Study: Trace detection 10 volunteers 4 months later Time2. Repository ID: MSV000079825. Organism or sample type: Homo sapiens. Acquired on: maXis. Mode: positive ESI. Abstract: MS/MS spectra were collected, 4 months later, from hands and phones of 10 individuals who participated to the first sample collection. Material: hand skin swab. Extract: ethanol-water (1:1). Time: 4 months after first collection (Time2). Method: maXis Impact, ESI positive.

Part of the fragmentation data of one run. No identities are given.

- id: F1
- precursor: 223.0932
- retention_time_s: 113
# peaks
86.0995, 2149
117.0145, 2544
121.0575, 438
141.9549, 4167
162.9718, 570
168.0747, 1798
181.0669, 2544
181.0973, 2412
182.9957, 1622
183.0981, 1886
190.9663, 1710
198.9187, 1798
200.9533, 833
206.1151, 1360
211.1023, 2763
217.0659, 2412
223.0942, 9999

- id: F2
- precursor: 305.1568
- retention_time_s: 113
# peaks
132.1166, 3786
137.0644, 2644
138.0587, 3071
167.0082, 3357
173.0887, 4929
192.1370, 4785
196.0938, 3501
203.1401, 2715
211.0271, 2785
217.9200, 3000
237.0311, 4499
242.9964, 2929
252.1177, 5141
259.0025, 3857
263.0119, 3928
264.0458, 3427
265.0521, 3142
277.0587, 4570
283.1124, 2785
289.1484, 3928
301.1628, 4428
305.1557, 9999

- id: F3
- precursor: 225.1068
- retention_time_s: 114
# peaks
97.9693, 4018
107.0839, 5624
107.9630, 4909
113.0656, 7587
117.9821, 3750
123.0783, 5805
139.0427, 4284
141.9596, 9999
142.9823, 4465
143.9569, 4821
144.0504, 6874
145.0027, 5624
148.9062, 4909
151.1049, 3928
162.9693, 3840
182.9823, 3659
183.0254, 7587
183.9285, 4553
184.9973, 4018
185.0855, 4909
189.0023, 4553
197.0453, 4731

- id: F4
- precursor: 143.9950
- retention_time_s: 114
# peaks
84.9608, 2311
92.0360, 2029
97.9870, 2029
102.9691, 2737
104.0092, 9999
117.9741, 2971
122.0173, 2971
122.1351, 330
125.0602, 2217
125.0958, 2311
125.9884, 2878
126.9636, 3632
127.9748, 2217
128.0491, 944
128.9605, 1839
142.0296, 2688

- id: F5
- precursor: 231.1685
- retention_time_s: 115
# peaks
91.0553, 4023
128.9514, 4245
132.0993, 3127
139.0661, 3574
141.0871, 3742
152.9502, 4301
153.9585, 2905
161.0642, 3127
170.9301, 3408
180.0115, 3017
191.0433, 2905
192.0956, 3239
197.0229, 3296
202.0098, 3798
202.0806, 2961
208.9765, 2849
209.9847, 2905
213.1225, 3073
214.0213, 3855
217.2242, 3574
229.0283, 2849
231.1724, 9999

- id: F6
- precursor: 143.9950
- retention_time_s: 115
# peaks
82.0287, 4516
84.9578, 9999
84.9730, 1936
98.1052, 5805
102.9903, 5591
104.0103, 6344
107.0859, 5377
115.9620, 4408
116.9930, 5269
117.9918, 4299
120.1112, 4625
125.0557, 9677
125.0979, 1505
125.9846, 8927
126.9972, 6130
132.0114, 4625
133.0539, 2365

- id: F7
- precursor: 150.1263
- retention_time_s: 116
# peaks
80.9901, 584
88.0159, 257
110.0062, 724
114.9846, 608
121.0237, 713
122.0163, 631
128.0017, 689
128.0265, 795
129.0350, 818
130.9980, 643
132.0038, 2348
133.0906, 432
135.1038, 677
140.0559, 199
150.1278, 9999

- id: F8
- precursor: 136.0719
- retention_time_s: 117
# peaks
95.0599, 2115
97.9909, 2163
106.0606, 2259
115.9620, 2739
116.0306, 1490
122.0295, 3125
133.0515, 3076
136.0701, 9999

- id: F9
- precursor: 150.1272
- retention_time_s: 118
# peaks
93.0814, 547
97.9634, 570
122.0208, 388
126.9367, 593
127.0062, 707
127.9950, 707
128.0130, 570
130.0431, 752
131.0026, 752
132.0031, 730
135.1002, 490
138.0447, 502
140.0371, 696
146.0278, 582
147.0541, 809
150.1271, 9999

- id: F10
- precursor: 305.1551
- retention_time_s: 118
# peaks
86.0958, 1161
100.0745, 1583
112.0900, 1372
128.0716, 1794
137.0620, 1055
163.0353, 1688
170.0336, 1029
177.0068, 1055
181.0303, 1504
181.0517, 1055
194.1173, 1504
200.9308, 580
203.0607, 844
209.1175, 1556
231.1143, 1135
240.0520, 1267
243.0988, 1372
269.0463, 1161
287.1620, 897
300.2276, 844
300.9763, 1214
305.1559, 9999

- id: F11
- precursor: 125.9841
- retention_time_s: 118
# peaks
84.9586, 9999
101.0324, 4211
102.9640, 3027
106.9438, 4802
115.0401, 3552
116.9650, 2961
117.9594, 2040
118.9667, 2697
124.0163, 4145
125.9807, 3093

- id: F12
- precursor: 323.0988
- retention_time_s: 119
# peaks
102.9418, 2278
130.0499, 1850
131.0755, 2064
170.0362, 1921
207.0551, 1957
209.0715, 1850
212.0895, 1957
221.0956, 2527
225.2491, 1850
233.0678, 3381
235.1253, 2846
237.0090, 2170
253.9729, 2029
264.0587, 2135
265.0461, 2313
277.0934, 9999
278.0420, 1993
278.0911, 2242
279.1249, 2384
319.0453, 1921
321.0891, 1921
323.0953, 4199

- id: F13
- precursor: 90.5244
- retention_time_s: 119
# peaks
78.9524, 1629
79.0164, 4482
88.0047, 2602
88.0226, 9999
88.1131, 1442
89.0027, 1911

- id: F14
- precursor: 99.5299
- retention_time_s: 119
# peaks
79.0143, 3982
82.0126, 3894
87.0040, 5219
87.9711, 5488
88.0233, 6196
89.0008, 4868
92.9471, 4689
95.0057, 6196
97.0060, 9999

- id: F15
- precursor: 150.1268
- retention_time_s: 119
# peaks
87.0458, 514
98.9667, 514
104.0108, 464
109.0452, 348
110.0075, 389
112.0374, 472
118.0027, 464
123.0828, 472
124.0296, 563
127.0152, 447
128.0198, 1417
131.0551, 456
131.1120, 356
132.0018, 1060
132.9621, 514
133.0631, 605
138.0448, 514
150.1275, 9999

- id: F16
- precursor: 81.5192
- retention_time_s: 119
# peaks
78.9577, 1869
79.0162, 9999
79.5175, 2076

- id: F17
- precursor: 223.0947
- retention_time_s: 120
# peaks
133.9968, 1542
142.9371, 1842
142.9752, 1842
143.0633, 2293
147.0421, 1692
149.0182, 1954
150.0377, 2368
172.0587, 2780
177.0625, 1918
182.9824, 1766
184.0014, 1804
184.0392, 2218
185.0152, 1766
189.1227, 1842
196.2305, 1918
198.1336, 1804
199.9981, 2218
201.0352, 2330
201.0691, 2481
209.0399, 2218
211.0532, 2895
223.0957, 9999

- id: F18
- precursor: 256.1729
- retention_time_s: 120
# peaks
85.0960, 3081
107.0818, 2876
124.9534, 4384
133.0930, 3767
138.0612, 3630
151.1000, 3493
164.9596, 3220
167.0820, 3357
170.0233, 3630
182.0949, 5000
183.1062, 2944
184.1013, 3562
189.0078, 2944
191.1040, 3972
197.1236, 3288
211.0474, 3698
217.0425, 3835
233.9398, 3835
234.0585, 3835
236.0480, 3152
239.1496, 9999
250.9342, 2876

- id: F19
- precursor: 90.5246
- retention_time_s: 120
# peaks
77.9959, 2810
79.0175, 9999
79.9226, 2289
80.0240, 3132
88.0215, 9237

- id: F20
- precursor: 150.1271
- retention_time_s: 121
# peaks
105.9561, 481
107.0817, 464
110.0011, 456
116.0048, 407
118.0501, 481
122.0141, 416
128.0219, 440
130.0294, 399
132.0034, 962
132.0936, 196
133.0125, 464
135.1012, 831
139.0426, 375
148.0501, 587
150.1274, 9999

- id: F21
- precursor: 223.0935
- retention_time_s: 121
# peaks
97.1201, 1257
97.9692, 1111
101.9466, 1286
126.9926, 1462
133.9736, 1404
137.0596, 1286
137.9651, 1521
141.9612, 1374
150.0595, 1666
152.9353, 2047
159.9698, 2778
177.1126, 1316
182.9788, 1813
183.0818, 1286
198.9495, 1286
199.0449, 1345
200.9983, 1404
205.0477, 1550
207.1019, 1930
210.0249, 1637
212.0661, 1930
223.0933, 9999

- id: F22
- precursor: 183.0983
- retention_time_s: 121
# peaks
93.0718, 2210
97.9673, 2065
97.9909, 1739
99.9694, 1992
113.9658, 5361
117.0209, 1811
119.0882, 2282
124.0472, 1992
125.9859, 2029
127.9972, 1703
137.0969, 2246
141.9573, 6918
143.9568, 3479
144.0025, 2500
144.1005, 1666
158.0750, 2355
159.9688, 3405
160.9682, 1775
165.0938, 2137
172.0846, 2029
179.0354, 2463
183.0989, 9999

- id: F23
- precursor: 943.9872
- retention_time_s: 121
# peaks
223.0945, 2221
265.0880, 2008
351.9192, 2307
363.0419, 2435
368.0800, 2221
389.0894, 1922
393.9488, 3418
432.9692, 2734
451.5004, 1709
471.8974, 1794
480.1169, 2392
530.1544, 2221
531.0116, 1794
555.1132, 2563
561.0983, 2693
597.1290, 2563
640.9545, 2350
659.0735, 2093
718.4730, 1794
750.5261, 2136
857.0178, 1837
943.9990, 9999

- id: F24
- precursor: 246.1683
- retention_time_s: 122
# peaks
85.0326, 5713
113.0296, 3985
116.0756, 5187
126.0904, 4133
132.0285, 4059
138.1312, 4886
144.0838, 4809
163.0276, 4735
165.0464, 4511
166.1143, 4886
171.1096, 3908
177.0623, 5110
182.0465, 4283
187.0940, 9999
188.0703, 4511
194.0479, 5261
200.9617, 4209
209.1145, 4059
218.9503, 4133
221.9733, 4434
229.1517, 4661
242.0541, 4434

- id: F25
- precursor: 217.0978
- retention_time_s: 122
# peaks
127.0802, 1841
139.0708, 1986
144.0811, 6679
145.0857, 1877
147.0444, 2600
151.0730, 1805
154.0721, 1769
161.0667, 2130
171.0926, 2274
173.0782, 3249
174.9606, 2311
175.0027, 2383
176.9458, 1697
183.1007, 2093
184.0930, 1805
193.0013, 2311
198.9102, 1733
199.0871, 1769
201.9504, 2455
204.9794, 1841
207.0418, 2093
217.1015, 9999

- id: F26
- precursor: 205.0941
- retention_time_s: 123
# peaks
115.0380, 3112
123.0827, 2715
134.0750, 3310
145.9532, 1523
146.0602, 6689
146.0831, 1324
147.0661, 2981
151.1072, 994
153.0560, 1390
157.0233, 3708
158.1226, 2981
163.9361, 2846
164.9825, 3178
170.0647, 2318
171.0602, 4702
172.0586, 4436
181.9472, 2450
188.0728, 9999
192.9930, 3310
193.0511, 3444
200.9786, 2583

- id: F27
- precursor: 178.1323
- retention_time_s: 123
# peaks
105.0261, 1012
116.0950, 554
127.0623, 1662
131.0049, 1783
132.0071, 1277
133.0654, 1373
136.0690, 1108
136.9386, 1277
142.9799, 1012
150.0060, 988
153.0413, 1398
154.9876, 1590
155.0694, 1855
160.1059, 1422
160.9583, 1205
167.0392, 699
167.0675, 1398
168.0542, 1566
175.0740, 1349
178.1341, 9999

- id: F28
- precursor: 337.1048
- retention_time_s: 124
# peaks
112.0500, 2374
120.0829, 2929
144.8398, 2474
181.0839, 2878
185.0856, 2374
202.9813, 2070
226.1192, 2676
229.1188, 2676
240.0212, 3081
241.0645, 2424
277.2130, 2627
278.1582, 3635
290.0935, 3332
291.8690, 2020
295.1765, 2424
296.2271, 2524
296.8851, 3232
305.0227, 3181
315.0835, 2070
316.0982, 3332
335.1689, 9999
337.1037, 8886

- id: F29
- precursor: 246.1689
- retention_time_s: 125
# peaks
76.0405, 494
85.0277, 903
85.0632, 605
86.0950, 1278
87.0977, 536
104.0330, 554
119.0904, 809
132.0259, 988
136.1083, 511
158.9921, 579
161.0616, 554
165.0592, 622
187.0976, 1175
195.9961, 494
206.1121, 477
213.0469, 630
214.0561, 528
215.0385, 494
218.0815, 562
228.1796, 503
237.0915, 630
246.1700, 9999

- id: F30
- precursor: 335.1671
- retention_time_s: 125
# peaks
81.0689, 1346
138.0610, 1296
147.1144, 1820
158.1150, 1296
160.9859, 1421
175.0264, 1172
181.0489, 2744
202.0210, 1595
223.0886, 1122
223.1302, 2095
267.1301, 1222
274.1166, 1272
275.0532, 1695
283.0654, 1346
287.0269, 1272
288.9588, 1595
293.2133, 1521
301.1626, 1097
316.1439, 1396
317.1091, 1571
320.1659, 1172
335.1691, 9999

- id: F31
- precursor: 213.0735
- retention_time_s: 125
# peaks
85.0702, 3647
96.9593, 3784
111.0808, 2905
121.0290, 3039
124.8554, 3581
125.9849, 9389
126.0993, 3444
131.9267, 3715
143.0512, 4460
144.0008, 9999
148.1106, 3444
153.0535, 3852
157.0083, 2095
162.0051, 4931
163.0149, 3986
167.0081, 2162
171.1330, 3379

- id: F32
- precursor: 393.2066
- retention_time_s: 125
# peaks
112.9217, 1237
145.0936, 1153
167.0442, 1027
168.0462, 922
187.1216, 1090
193.0815, 1279
194.1150, 1006
194.1232, 1237
195.1250, 1090
223.0928, 1803
240.1258, 1006
267.1686, 901
279.1313, 901
281.0999, 1153
297.9317, 1048
308.6760, 1321
325.0631, 1237
363.0647, 1237
365.2104, 985
374.1914, 1237
391.1728, 1341
393.2107, 9999

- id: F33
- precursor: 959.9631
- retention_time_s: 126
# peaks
209.0512, 5516
251.0632, 5630
258.9735, 8046
312.9636, 5862
331.2243, 7127
407.9037, 7583
451.4750, 6436
480.0035, 7013
489.0718, 5862
548.0972, 7812
589.1702, 6778
599.5046, 9999
625.1066, 4942
644.0519, 5285
652.7278, 5285
684.4718, 5057
700.5342, 5976
730.5367, 5516
739.9860, 5402
757.9595, 8046
760.5698, 4942
949.9735, 6436

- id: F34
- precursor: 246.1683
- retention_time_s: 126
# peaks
80.0489, 544
85.0275, 2893
86.0329, 544
86.0942, 671
86.1086, 590
129.1028, 555
132.0297, 660
137.0502, 683
167.1084, 498
171.0600, 856
174.1427, 544
178.9980, 613
181.9739, 718
182.0625, 498
187.0976, 1099
204.1480, 764
205.0761, 590
210.1460, 752
230.0955, 868
230.1227, 625
241.1073, 660
246.1691, 9999

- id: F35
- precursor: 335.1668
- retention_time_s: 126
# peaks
83.0230, 628
84.0198, 903
126.0836, 857
158.1199, 750
167.0338, 643
175.0421, 1056
182.0840, 796
191.0816, 612
199.1122, 965
216.0990, 704
225.1084, 643
232.9207, 659
237.9809, 612
238.0822, 1041
245.0355, 612
258.1413, 612
274.1296, 796
284.1477, 1103
313.2064, 643
321.2599, 766
333.1507, 827
335.1664, 9999

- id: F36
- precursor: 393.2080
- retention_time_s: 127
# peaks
116.0669, 781
126.0568, 738
130.0883, 781
136.0757, 926
142.0175, 695
149.0241, 940
173.0990, 738
183.0601, 752
194.1222, 897
210.0219, 926
212.1095, 680
213.1077, 695
230.1468, 854
230.9355, 680
252.1332, 752
253.1328, 882
306.1355, 868
313.0725, 955
315.1360, 796
340.1502, 709
355.1859, 1071
393.2104, 9999

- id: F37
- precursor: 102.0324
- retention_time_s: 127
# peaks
79.0163, 9818
84.9619, 965
88.0224, 9999
90.0023, 1227
91.0208, 1368
92.9604, 825
97.0309, 2434
100.0326, 2575

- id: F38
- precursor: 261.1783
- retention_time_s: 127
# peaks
87.0419, 2893
91.0514, 3088
100.0365, 2744
101.0583, 2744
115.0859, 2893
116.0756, 2695
116.0912, 3186
142.1162, 9999
143.1251, 4069
159.0849, 2844
161.0673, 3332
170.0559, 3088
193.0592, 3186
201.0913, 3628
207.1333, 2844
210.9170, 2744
218.0460, 3530
220.0947, 2942
232.9937, 3137
245.0891, 2695
251.0851, 2744
261.1817, 6713

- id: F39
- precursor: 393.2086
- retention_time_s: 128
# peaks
191.0046, 2007
194.1091, 1760
194.8915, 2253
194.9943, 2956
195.0860, 4296
199.0673, 2077
199.1824, 2218
208.0050, 2042
210.0681, 2534
215.1353, 1795
219.1466, 1760
223.1033, 2042
228.0322, 2007
241.0641, 2182
250.9527, 1795
254.1090, 2077
254.9822, 1795
263.0568, 2042
279.1512, 2253
376.1032, 2077
388.2182, 1866
393.2036, 9999

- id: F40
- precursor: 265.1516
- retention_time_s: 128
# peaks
79.0230, 5600
105.0525, 5200
120.0800, 9999
121.9063, 5097
128.0219, 6401
134.9567, 7099
179.1099, 6601
183.8149, 4299
187.1052, 5497
191.0431, 4299
203.1455, 4699
208.0882, 4899
208.1313, 4299
223.0885, 7201
224.1897, 5400
225.1234, 4599
231.7468, 6498
234.1130, 5497
241.0672, 5800
249.0395, 4399
249.1463, 4599
265.1530, 9198

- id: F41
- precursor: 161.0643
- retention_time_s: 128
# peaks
86.0920, 5878
97.9700, 8422
101.9506, 3332
111.0241, 5000
113.9603, 4736
114.0984, 3508
116.9692, 3156
117.9787, 4472
120.0282, 3947
125.0221, 4299
125.9876, 3772
130.0412, 7016
133.0124, 4560
138.0214, 5087
139.0495, 5263
143.0678, 4123
143.1035, 5000
143.9929, 5087
150.0472, 5439
157.0083, 4299
159.1226, 5703
161.0623, 9999

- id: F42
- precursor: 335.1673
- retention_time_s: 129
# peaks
84.0801, 1815
135.0077, 1755
146.0398, 1517
177.0386, 1875
199.0619, 1131
200.0149, 1904
213.2155, 1755
220.1053, 1190
223.0929, 1608
227.0658, 1369
228.9319, 1637
231.0719, 1637
234.0858, 2024
239.0754, 1517
245.0701, 2590
266.8538, 1339
273.2245, 2084
282.1655, 1994
297.0565, 1577
311.6870, 2113
333.1543, 1577
335.1678, 9999

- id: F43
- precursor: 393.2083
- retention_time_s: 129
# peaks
91.0496, 880
149.0253, 986
156.9760, 850
167.0417, 774
172.1239, 1199
188.0731, 743
194.1129, 713
195.0825, 1503
196.0910, 895
223.0953, 1001
227.0448, 804
264.1395, 789
280.1199, 728
288.9657, 820
297.0942, 789
307.1186, 743
313.2067, 789
345.1239, 820
365.0052, 956
389.0032, 759
391.2123, 820
393.2093, 9999

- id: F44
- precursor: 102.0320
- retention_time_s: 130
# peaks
76.0579, 735
79.0162, 6098
80.0258, 468
81.0779, 588
82.0211, 936
84.9528, 695
87.9785, 749
88.0217, 9999
88.8919, 334
89.0252, 722
91.0251, 1577
95.9898, 695
97.0283, 3569
100.0295, 2459

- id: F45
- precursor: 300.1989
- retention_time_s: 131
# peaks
89.0636, 2510
99.0478, 2937
124.9666, 2383
133.0902, 4213
137.0643, 2766
159.0926, 2851
164.9442, 2383
168.0489, 2425
187.0210, 2383
211.0502, 2468
215.0531, 2851
226.0921, 2297
237.1039, 2510
240.2400, 2340
241.0025, 2766
255.1223, 2553
260.9952, 2383
266.9773, 2766
268.0679, 2937
278.1249, 2383
283.1750, 9999
284.1816, 4724

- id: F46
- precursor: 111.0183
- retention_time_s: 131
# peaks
79.0178, 4311
87.0012, 5327
88.0017, 9999
88.0198, 4670
91.8814, 839
97.0085, 4130
98.0087, 3413
98.9626, 778
99.0167, 4011
100.0124, 7782
100.0625, 1976
104.9914, 1437
105.1138, 2455

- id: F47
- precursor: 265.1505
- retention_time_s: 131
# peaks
104.0513, 2802
120.0834, 3408
151.0559, 4243
159.1127, 5078
166.0877, 5000
168.0566, 5302
185.1234, 4470
190.1311, 3711
202.8961, 5000
213.0528, 3635
216.0320, 3559
218.0698, 3559
218.9259, 3559
223.1006, 3484
230.1954, 3029
238.0763, 2954
247.0869, 4243
248.1611, 3864
249.0868, 2500
251.0128, 2727
261.0145, 3940
265.1522, 9999

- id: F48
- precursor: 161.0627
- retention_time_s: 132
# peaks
90.9470, 472
95.0793, 442
97.0632, 633
114.0878, 543
115.0294, 522
115.9616, 543
116.9757, 482
117.9788, 593
125.0177, 623
125.0578, 774
125.9898, 532
131.9770, 543
137.9861, 513
139.0508, 1156
140.0181, 593
140.0488, 583
143.0726, 522
145.0193, 522
148.0597, 553
159.0348, 623
159.0548, 503
161.0628, 9999

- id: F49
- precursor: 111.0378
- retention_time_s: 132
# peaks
78.9947, 3684
80.0507, 902
84.9619, 4135
88.0034, 8720
88.0195, 5112
97.0109, 9096
97.9397, 2256
98.9586, 3532
99.0121, 9999
100.0127, 4436
100.0306, 4887
111.0346, 4736

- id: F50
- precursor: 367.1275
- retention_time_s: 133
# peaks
86.0939, 1393
106.0442, 1369
121.0815, 1256
139.0378, 1256
183.1060, 1346
191.9851, 1301
194.1181, 1324
215.0472, 1438
233.0686, 2123
248.1546, 1666
277.0997, 2580
278.1081, 2649
285.0577, 1438
307.1253, 1621
321.1218, 9999
321.7524, 1324
322.1212, 1804
323.1260, 1438
339.1527, 1278
347.1713, 1621
365.1330, 5434
367.1277, 2693

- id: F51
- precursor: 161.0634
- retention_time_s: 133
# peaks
87.9654, 991
97.1044, 1239
97.9653, 1858
97.9929, 1080
98.9844, 903
113.0380, 1468
114.0879, 1044
116.0284, 1168
125.0604, 3169
125.9852, 991
126.0406, 1027
138.0376, 938
139.0505, 3593
141.9625, 850
142.0176, 1186
143.0726, 885
143.9930, 1009
147.0299, 956
147.0613, 920
150.0473, 956
151.0566, 867
161.0627, 9999

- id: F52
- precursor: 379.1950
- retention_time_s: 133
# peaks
116.0906, 814
125.0623, 923
126.0591, 861
143.0107, 986
159.0925, 1127
161.0591, 986
162.9463, 954
171.1565, 1174
185.1016, 861
188.9173, 798
195.0891, 892
199.1629, 1001
214.1376, 829
217.9816, 1033
225.0399, 782
267.1236, 1033
289.1923, 782
318.2285, 1705
323.0640, 1033
344.1152, 782
351.0089, 892
379.1952, 9999

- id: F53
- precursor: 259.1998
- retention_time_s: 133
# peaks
100.0366, 3423
111.0263, 3315
127.1048, 2619
136.9222, 3100
156.1385, 9999
157.1366, 5454
161.0692, 3742
170.0569, 2727
188.0688, 3315
189.0185, 3208
199.0281, 3049
201.1221, 3261
204.1852, 2780
207.1392, 2834
214.1405, 2566
217.0683, 6523
218.0569, 3369
236.1242, 2459
243.0366, 3100
248.0920, 3100
255.9303, 2727
259.2006, 7861

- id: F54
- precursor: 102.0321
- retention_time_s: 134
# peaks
79.0171, 9999
79.0514, 429
79.0921, 414
84.9560, 813
88.0210, 6689
89.0234, 920
91.0281, 782
92.0302, 813
97.0272, 3496
100.0310, 1104

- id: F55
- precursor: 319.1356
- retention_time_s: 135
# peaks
156.0796, 1511
159.1076, 1593
161.0769, 1977
166.0811, 1318
171.0134, 1676
186.0914, 1401
188.1086, 1401
189.1035, 1428
208.1200, 1401
209.0772, 1346
209.0974, 1786
239.0816, 1428
244.0773, 1483
246.0837, 1346
256.0674, 1456
259.1114, 1373
260.0445, 1621
270.1443, 1786
279.2413, 1428
297.0604, 1593
313.1187, 1401
319.1397, 9999

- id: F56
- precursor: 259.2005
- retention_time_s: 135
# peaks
132.0995, 1025
135.1164, 970
139.0427, 952
140.1046, 2160
143.0418, 1245
156.1380, 9999
157.1440, 952
158.1190, 1135
170.0606, 970
180.0649, 934
181.0089, 1080
183.0981, 970
188.0741, 1117
189.0542, 1099
201.1188, 1245
214.0610, 1007
224.9982, 952
225.1162, 1007
226.1580, 989
234.0615, 934
239.0631, 1025
259.2009, 1099

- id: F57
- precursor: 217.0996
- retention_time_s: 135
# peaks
93.0757, 1763
109.0659, 1648
128.0715, 2719
130.0681, 1456
132.0000, 3945
133.9277, 1571
136.0713, 1111
142.0889, 1226
144.0773, 1571
145.0842, 1915
153.0905, 2107
153.9783, 1992
159.0374, 1571
161.0643, 2529
161.1224, 2031
172.1317, 1417
181.0812, 1954
199.0956, 1723
199.1321, 1149
200.1303, 1456
209.0859, 2683
217.1028, 9999

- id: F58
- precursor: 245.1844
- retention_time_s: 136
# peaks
85.0281, 2941
86.0983, 9999
112.0710, 2599
130.0839, 3088
135.0378, 3187
140.1031, 2353
169.0825, 2599
180.9446, 2842
183.0927, 2548
187.0319, 2746
195.0947, 2941
198.1251, 2255
203.0663, 2500
203.1344, 2647
203.9749, 2452
214.0824, 2353
215.0532, 2401
217.0776, 3187
223.0560, 3628
230.8995, 2303
232.0744, 2500
245.1850, 8138

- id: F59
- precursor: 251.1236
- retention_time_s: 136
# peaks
86.0940, 1616
107.0447, 2087
110.0659, 1986
122.0449, 1582
163.0455, 1413
186.9639, 1279
191.0433, 1852
191.0692, 2727
193.9759, 1346
194.1145, 1515
206.0294, 1515
209.1204, 1616
211.0676, 1482
223.0527, 1582
228.0235, 1380
235.0002, 2290
235.0929, 1852
235.1131, 1616
242.1006, 2290
247.0838, 1750
248.0106, 1448
251.1253, 9999

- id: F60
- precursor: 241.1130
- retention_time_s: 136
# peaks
84.0418, 1265
112.0752, 1527
115.0722, 1551
120.0698, 1289
132.1006, 2101
139.9994, 1337
142.0770, 1360
167.0648, 1432
181.0811, 9999
182.0806, 3459
183.0603, 1551
192.0211, 1599
197.1261, 3149
198.1307, 1527
200.9476, 1622
206.0665, 1719
208.0081, 1337
210.0625, 1527
219.0731, 1432
230.1411, 1527
235.0460, 1241
241.1125, 4606

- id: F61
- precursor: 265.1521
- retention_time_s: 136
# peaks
99.0557, 3575
105.0301, 3641
106.0504, 3707
127.1094, 3443
128.0693, 3842
139.0426, 3707
140.9689, 3179
166.0898, 4304
167.0880, 3842
184.0715, 3641
195.0362, 3377
195.0973, 3111
205.0507, 3111
214.9364, 4502
223.1393, 3245
227.0658, 5230
236.0295, 3179
241.0675, 3641
242.0635, 4238
244.7368, 3179
263.1281, 4172
265.1490, 9999

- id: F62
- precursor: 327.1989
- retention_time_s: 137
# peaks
89.0580, 5037
133.0906, 5578
136.1107, 4648
177.1113, 9999
191.1093, 4573
193.0374, 4263
195.0723, 4338
195.0918, 4108
198.1895, 4803
205.8580, 4803
241.1324, 4338
249.2502, 4958
250.1465, 4727
265.1173, 5268
265.1659, 4882
274.0706, 4418
280.1635, 6972
281.0800, 5113
302.6705, 4958
303.0757, 5578
325.1638, 6897
327.1963, 9916

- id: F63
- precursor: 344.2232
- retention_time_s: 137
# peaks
116.0692, 2059
133.0906, 1960
136.0411, 2292
139.0732, 2425
141.1013, 1960
143.1179, 2325
155.0842, 2126
163.0725, 3720
185.0806, 3886
185.1288, 1860
193.0456, 2192
238.1654, 1893
245.1480, 1960
247.0932, 1927
252.2062, 1927
266.0611, 2358
285.0781, 2192
285.1521, 3454
289.0435, 2225
299.2042, 1860
327.1977, 9999
344.2198, 2026
